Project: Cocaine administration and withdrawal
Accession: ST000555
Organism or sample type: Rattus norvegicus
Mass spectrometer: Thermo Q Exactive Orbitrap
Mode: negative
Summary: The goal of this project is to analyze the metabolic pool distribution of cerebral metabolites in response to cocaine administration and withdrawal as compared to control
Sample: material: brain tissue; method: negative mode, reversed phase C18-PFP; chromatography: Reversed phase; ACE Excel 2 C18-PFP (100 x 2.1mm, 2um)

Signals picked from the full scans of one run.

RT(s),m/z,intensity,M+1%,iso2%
337,89.0,2.1e4,-,-
337,673.1,1.4e4,-,-
337,762.9,1.4e4,-,-
337,596.4,1.2e4,-,-
337,388.6,8.0e3,-,-
337,280.4,2.9e4,-,-
337,324.3,2.8e4,-,-
337,891.6,2.4e4,-,-
337,802.6,1.8e4,-,-
337,850.7,1.5e4,-,-
337,441.3,1.5e4,-,-
337,941.5,1.3e4,-,-
337,737.5,9.4e3,-,-
337,460.9,8.4e3,-,-
337,680.7,6.0e3,-,-
337,695.4,5.5e3,-,-
337,951.3,3.4e4,-,-
337,820.2,2.3e4,-,-
337,398.9,2.0e4,-,-
337,418.1,1.5e4,-,-
337,945.4,1.3e4,67,-
337,904.7,1.2e4,-,-
337,700.6,1.1e4,-,-
338,759.5,3.9e4,-,-
338,860.0,3.6e4,-,-
338,953.1,1.5e4,-,-
338,790.6,1.5e4,-,-
338,854.1,1.4e4,-,-
338,267.3,1.2e4,-,-
338,535.4,1.1e4,-,-
338,709.5,9.4e3,-,-
338,970.2,9.1e3,-,-
338,811.5,7.5e3,-,-
338,509.5,5.2e3,-,-
338,796.9,3.8e4,-,-
338,867.4,3.8e4,-,-
338,923.3,2.3e4,72,-
338,415.2,2.1e4,-,-
338,828.2,1.8e4,-,-
338,854.9,1.6e4,-,-
338,774.7,1.5e4,78,-
338,820.5,1.4e4,-,-
338,795.0,1.2e4,-,-
338,791.7,1.2e4,-,-
338,205.2,1.0e4,-,-
338,95.0,8.7e3,-,-
338,908.0,8.0e3,-,-
338,356.2,7.7e3,-,-
338,910.0,7.6e3,-,-
338,978.0,7.4e3,-,-
338,779.3,7.1e3,-,-
338,228.4,6.1e3,-,-
339,502.3,4.3e4,-,-
339,839.7,4.3e4,-,-
339,852.2,3.2e4,-,-
339,620.0,2.4e4,-,-
339,641.1,2.3e4,-,-
339,995.3,1.7e4,-,-
339,926.2,1.4e4,-,-
339,461.5,1.1e4,-,-
339,455.4,1.1e4,-,-
339,945.8,1.1e4,80,-
339,754.9,9.3e3,-,-
339,307.2,9.1e3,-,-
339,823.1,7.4e3,-,-
339,788.4,6.0e3,-,-
339,423.5,2.6e4,-,-
339,409.3,2.3e4,-,-
339,792.6,2.0e4,-,-
339,993.0,1.8e4,47,-
339,462.4,1.7e4,-,-
339,271.2,1.7e4,-,-
339,940.4,1.5e4,-,-
339,807.3,1.3e4,-,-
339,691.0,9.7e3,-,-
339,713.3,9.5e3,-,-
339,913.8,9.0e3,-,-
339,421.4,8.7e3,-,-
339,781.0,7.3e3,-,-
339,392.7,3.8e4,-,-
339,784.5,3.3e4,-,-
339,392.2,2.8e4,-,-
339,561.6,2.4e4,48,-
339,184.1,1.7e4,-,-
339,693.4,1.4e4,-,-
339,699.6,1.3e4,-,-
339,349.5,1.2e4,-,-
339,974.2,1.2e4,-,-
339,830.5,8.2e3,-,-
339,980.4,8.1e3,-,-
339,223.1,7.7e3,-,-
339,957.3,7.7e3,-,-
339,548.6,5.8e3,-,-
340,819.1,1.8e4,-,-
340,348.5,1.7e4,-,-
340,963.9,1.6e4,-,-
340,813.8,1.4e4,-,-
340,799.0,1.3e4,-,-
340,905.3,1.2e4,-,-
340,824.5,9.8e3,-,-
340,394.2,9.6e3,-,-
340,600.9,8.4e3,-,-
340,920.2,7.7e3,-,-
340,681.3,7.3e3,-,-
340,652.9,6.7e3,-,-
340,429.0,6.5e3,-,-
340,690.2,5.6e3,-,-
340,770.9,5.3e3,-,-
340,675.6,3.1e4,-,-
340,637.1,2.5e4,-,-
340,618.6,2.4e4,-,-
340,407.2,2.4e4,-,-
340,631.4,1.5e4,-,-
340,966.8,1.2e4,-,-
340,805.5,1.1e4,-,-
340,947.9,5.7e3,-,-
341,535.7,2.0e4,-,-
341,736.7,1.5e4,-,-
341,269.3,1.3e4,31,-
341,970.7,1.2e4,-,-
341,655.2,1.1e4,-,-
341,939.9,1.1e4,-,-
341,518.7,1.1e4,-,-
341,746.7,9.4e3,-,-
341,558.1,8.9e3,-,-
341,524.3,8.7e3,-,-
341,528.1,8.1e3,-,-
341,327.4,1.7e4,-,-
341,638.0,1.6e4,-,-
341,549.7,1.3e4,-,-
341,326.3,8.9e3,-,-
341,433.3,8.7e3,-,-
341,421.2,8.5e3,-,-
341,731.5,7.2e3,-,-
341,914.8,7.1e3,-,-
341,334.4,3.4e4,-,-
341,949.9,2.0e4,-,-
341,325.2,1.8e4,-,-
341,634.3,1.5e4,-,-
341,704.8,1.2e4,-,-
341,896.4,1.1e4,53,-
341,701.0,9.2e3,63,-
341,938.1,8.7e3,-,-
341,328.5,8.3e3,-,-
341,972.4,7.8e3,-,-
341,249.2,7.6e3,-,-
341,588.3,6.2e3,-,-
341,533.4,5.6e3,-,-
341,748.6,5.2e3,-,-
342,251.3,3.3e4,-,-
342,838.2,2.3e4,-,-
342,885.2,2.2e4,-,-
342,806.6,1.9e4,59,-
342,797.7,1.8e4,-,-
342,849.3,1.2e4,81,-
342,892.6,9.6e3,-,-
342,356.7,8.1e3,-,-
342,707.8,7.9e3,-,-
342,917.8,7.5e3,-,-
342,906.4,6.9e3,-,-
342,609.4,6.1e3,-,-
342,653.4,5.8e3,-,-
342,583.3,5.7e3,-,-
342,763.1,5.2e3,-,-
342,336.4,2.7e4,27,-
342,245.2,1.4e4,-,-
342,909.7,1.3e4,-,-
342,808.3,1.2e4,-,-
342,899.6,1.1e4,-,-
342,357.4,1.1e4,34,-
342,900.5,1.0e4,-,-
342,955.1,8.6e3,-,-
342,642.7,6.9e3,-,-
343,536.5,1.7e4,-,-
343,400.2,6.8e3,-,-
343,706.0,5.8e3,-,-
343,340.4,5.6e3,-,-
343,543.8,2.8e4,34,-
343,560.6,2.2e4,-,-
343,825.7,1.6e4,-,-
344,349.2,2.4e4,-,-
344,668.6,1.3e4,-,-
344,576.5,1.2e4,-,-
344,810.2,1.1e4,-,-
344,878.4,1.0e4,74,-
344,638.6,6.4e3,-,-
344,584.0,3.2e4,38,-
344,575.5,1.9e4,-,-
344,662.2,1.8e4,-,-
344,732.7,1.2e4,-,-
344,406.5,1.1e4,-,-
344,620.7,1.1e4,-,-
344,199.2,1.1e4,-,-
344,369.2,9.5e3,-,-
344,897.2,8.2e3,-,-
344,398.7,8.1e3,-,-
344,643.6,8.0e3,-,-
344,627.6,7.9e3,-,-
344,476.5,6.4e3,-,-
344,617.4,3.3e4,-,-
